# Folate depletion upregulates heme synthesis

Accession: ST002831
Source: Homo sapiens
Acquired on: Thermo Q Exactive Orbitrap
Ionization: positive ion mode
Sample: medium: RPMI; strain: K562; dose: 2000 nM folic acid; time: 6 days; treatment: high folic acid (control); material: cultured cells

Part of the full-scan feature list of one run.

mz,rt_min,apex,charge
187.072,2.22,5.2e6,-
155.045,2.22,4.8e6,-
221.066,2.22,4.1e6,-
336.129,2.22,3.5e6,-
304.103,2.22,2.8e6,-
242.102,2.22,2.0e6,-
298.092,2.22,1.9e6,-
300.071,2.22,1.8e6,-
204.087,2.22,1.8e6,-
358.077,2.26,3.4e7,1
222.097,2.26,3.0e7,1
260.076,2.26,1.5e7,1
238.092,2.26,1.4e7,1
175.060,2.26,5.5e6,-
201.040,2.26,5.3e6,-
212.056,2.26,4.8e6,-
274.092,2.26,4.8e6,1
239.149,2.26,4.4e6,-
192.160,2.26,4.0e6,-
199.108,2.26,3.9e6,-
342.118,2.26,3.8e6,1
185.056,2.26,3.4e6,-
266.123,2.26,2.8e6,-
155.082,2.26,2.2e6,-
528.181,2.26,2.2e6,-
273.108,2.26,2.0e6,-
264.108,2.26,1.9e6,-
211.072,2.26,1.8e6,-
213.051,2.26,1.7e6,-
203.055,2.30,5.5e7,1
244.082,2.30,1.4e7,1
213.087,2.30,5.3e6,-
220.082,2.30,3.7e6,-
169.061,2.30,3.4e6,-
185.092,2.33,2.2e7,1
305.050,2.33,2.1e7,1
350.108,2.33,1.8e7,1
143.034,2.33,1.3e7,1
287.040,2.33,7.8e6,1
327.032,2.33,3.2e6,1
331.114,2.33,2.3e6,1
83.013,2.33,1.8e6,-
171.029,2.37,3.4e7,1
214.071,2.37,5.0e6,1
111.008,2.37,4.4e6,-
195.123,2.37,4.0e6,1
283.092,2.37,3.0e6,1
215.066,2.40,4.0e6,1
248.113,2.40,3.3e6,-
418.135,2.40,1.7e6,-
242.066,2.44,1.5e7,1
139.087,2.44,6.4e6,1
157.097,2.44,2.5e6,-
199.072,2.47,5.7e7,1
141.066,2.47,2.8e7,1
109.040,2.47,1.5e7,1
226.071,2.47,7.0e6,1
181.061,2.47,4.4e6,1
167.082,2.47,2.6e6,-
332.331,2.47,2.4e6,1
204.051,2.47,2.1e6,-
184.061,2.47,1.9e6,-
320.098,2.47,1.8e6,-
272.077,2.51,1.5e7,1
127.087,2.51,1.1e7,1
198.076,2.51,4.0e6,1
181.026,2.51,3.4e6,-
104.071,2.55,1.2e7,1
246.097,2.55,8.7e6,1
112.039,2.55,3.2e6,-
231.044,2.58,8.2e6,1
252.108,2.58,2.8e6,-
376.124,2.58,2.6e6,1
144.066,2.58,2.2e6,-
322.113,2.58,2.2e6,-
125.071,2.62,1.2e7,1
277.055,2.62,5.3e6,1
215.103,2.62,5.2e6,1
259.045,2.62,4.9e6,1
227.019,2.62,3.4e6,-
114.055,2.62,2.9e6,-
249.060,2.62,2.4e6,-
107.061,2.62,2.4e6,-
331.066,2.62,2.3e6,1
348.093,2.62,2.2e6,1
127.050,2.65,1.3e8,1
95.024,2.65,2.7e7,1
229.118,2.65,1.2e7,1
113.035,2.65,7.1e6,-
228.087,2.65,5.4e6,1
248.077,2.65,2.7e6,-
224.077,2.69,2.0e7,1
207.050,2.69,1.9e7,1
189.040,2.69,1.7e7,1
161.045,2.69,1.6e7,1
194.081,2.69,1.3e7,1
269.027,2.69,1.1e7,1
101.023,2.69,5.3e6,-
153.018,2.69,3.5e6,-
192.087,2.69,2.2e6,-
